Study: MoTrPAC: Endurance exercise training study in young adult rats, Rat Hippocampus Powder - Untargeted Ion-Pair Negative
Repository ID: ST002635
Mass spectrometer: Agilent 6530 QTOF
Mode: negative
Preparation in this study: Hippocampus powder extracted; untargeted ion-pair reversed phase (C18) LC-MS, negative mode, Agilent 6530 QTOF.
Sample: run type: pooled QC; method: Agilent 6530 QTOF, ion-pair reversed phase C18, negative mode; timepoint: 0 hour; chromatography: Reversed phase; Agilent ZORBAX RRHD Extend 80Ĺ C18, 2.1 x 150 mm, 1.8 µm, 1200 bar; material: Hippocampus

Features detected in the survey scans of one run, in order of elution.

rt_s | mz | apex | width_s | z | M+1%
288 | 1040.038 | 1.1e3 | 59 | - | -
289 | 480.986 | 7.9e2 | 50 | - | -
290 | 623.880 | 6.9e2 | 9 | - | -
290 | 429.948 | 6.7e2 | 17 | - | -
291 | 769.914 | 7.0e2 | 21 | - | -
292 | 656.952 | 7.9e2 | 7 | - | -
292 | 627.017 | 7.4e2 | 26 | - | -
292 | 638.972 | 7.1e2 | 11 | - | -
293 | 605.036 | 2.4e3 | 12 | 1 | 43
293 | 118.926 | 1.4e3 | 9 | - | -
293 | 428.027 | 1.4e3 | 13 | - | -
294 | 632.956 | 8.4e2 | 8 | - | -
294 | 657.945 | 6.6e2 | 7 | - | -
296 | 645.088 | 6.5e2 | 13 | - | -
296 | 598.954 | 6.5e2 | 16 | - | -
297 | 217.003 | 1.2e3 | 65 | - | -
297 | 720.974 | 7.2e2 | 19 | - | -
298 | 569.104 | 1.6e3 | 13 | - | -
298 | 705.894 | 8.6e2 | 9 | - | -
298 | 574.960 | 7.2e2 | 15 | - | -
298 | 687.907 | 6.7e2 | 9 | - | -
298 | 732.927 | 6.0e2 | 7 | - | -
299 | 201.957 | 1.2e3 | 11 | - | -
299 | 574.948 | 8.5e2 | 25 | - | -
299 | 658.950 | 6.5e2 | 13 | - | -
300 | 234.975 | 8.0e2 | 4 | - | -
300 | 675.943 | 6.2e2 | 9 | - | -
300 | 789.874 | 6.1e2 | 7 | - | -
302 | 156.945 | 7.2e2 | 10 | - | -
303 | 511.952 | 9.3e2 | 75 | - | -
304 | 749.926 | 8.1e2 | 16 | - | -
305 | 605.909 | 8.9e2 | 10 | - | -
305 | 689.907 | 7.3e2 | 26 | - | -
305 | 614.919 | 6.8e2 | 12 | - | -
306 | 474.968 | 7.4e2 | 19 | - | -
306 | 631.957 | 7.2e2 | 9 | - | -
306 | 538.997 | 6.9e2 | 19 | - | -
306 | 463.017 | 6.6e2 | 5 | - | -
307 | 435.966 | 8.6e2 | 16 | - | -
308 | 965.996 | 6.6e2 | 24 | - | -
309 | 425.081 | 1.2e3 | 15 | - | -
310 | 675.958 | 7.2e2 | 6 | - | -
312 | 445.054 | 2.1e3 | 8 | - | -
312 | 687.909 | 7.8e2 | 16 | - | -
312 | 787.917 | 7.0e2 | 5 | - | -
312 | 607.904 | 6.7e2 | 9 | - | -
312 | 751.933 | 6.3e2 | 8 | - | -
312 | 680.955 | 6.1e2 | 10 | - | -
313 | 611.923 | 7.1e2 | 31 | - | -
313 | 674.942 | 6.2e2 | 20 | - | -
314 | 99.926 | 1.1e3 | 18 | - | -
314 | 586.939 | 9.2e2 | 21 | - | -
314 | 498.987 | 7.1e2 | 8 | - | -
314 | 516.955 | 6.0e2 | 37 | - | -
315 | 693.916 | 6.9e2 | 9 | - | -
316 | 234.976 | 8.3e2 | 11 | - | -
317 | 132.924 | 8.1e2 | 18 | - | -
317 | 704.908 | 7.7e2 | 5 | - | -
317 | 504.934 | 6.5e2 | 9 | - | -
318 | 529.924 | 1.2e3 | 46 | - | -
319 | 593.950 | 7.3e2 | 28 | - | -
320 | 1051.944 | 1.5e3 | 23 | - | -
321 | 216.855 | 1.0e3 | 5 | - | -
321 | 605.909 | 7.3e2 | 24 | - | -
321 | 587.940 | 6.9e2 | 20 | - | -
322 | 573.968 | 6.3e2 | 25 | - | -
325 | 1038.926 | 9.8e2 | 11 | - | -
327 | 748.122 | 1.4e3 | 6 | - | -
328 | 705.906 | 6.2e2 | 6 | - | -
332 | 939.825 | 6.7e2 | 7 | - | -
333 | 134.895 | 7.3e2 | 16 | - | -
335 | 159.941 | 1.1e3 | 32 | - | -
335 | 234.976 | 6.9e2 | 11 | - | -
336 | 603.908 | 6.5e2 | 9 | - | -
336 | 729.896 | 6.1e2 | 6 | - | -
337 | 1040.042 | 8.3e2 | 26 | - | -
338 | 995.280 | 1.4e3 | 6 | - | -
338 | 973.297 | 1.3e3 | 4 | - | -
338 | 504.935 | 7.2e2 | 12 | - | -
339 | 701.112 | 1.8e3 | 8 | 1 | 60
339 | 788.116 | 1.0e3 | 5 | - | -
339 | 324.094 | 9.2e2 | 5 | - | -
339 | 384.024 | 7.6e2 | 8 | - | -
339 | 812.206 | 6.9e2 | 5 | - | -
339 | 687.921 | 6.7e2 | 10 | - | -
340 | 589.104 | 1.4e3 | 7 | - | -
340 | 440.105 | 9.9e2 | 4 | - | -
340 | 546.035 | 8.0e2 | 6 | - | -
340 | 704.115 | 6.3e2 | 6 | - | -
341 | 130.945 | 2.3e3 | 23 | - | -
341 | 475.010 | 1.7e3 | 5 | - | -
341 | 521.047 | 1.7e3 | 7 | - | -
341 | 749.128 | 1.4e3 | 9 | 1 | 46
341 | 554.983 | 1.1e3 | 9 | - | -
341 | 533.187 | 1.1e3 | 5 | - | -
341 | 464.034 | 1.1e3 | 8 | - | -
341 | 511.026 | 9.8e2 | 6 | - | -
341 | 1052.941 | 8.7e2 | 6 | - | -
341 | 710.921 | 7.5e2 | 9 | - | -
341 | 662.921 | 6.8e2 | 13 | - | -
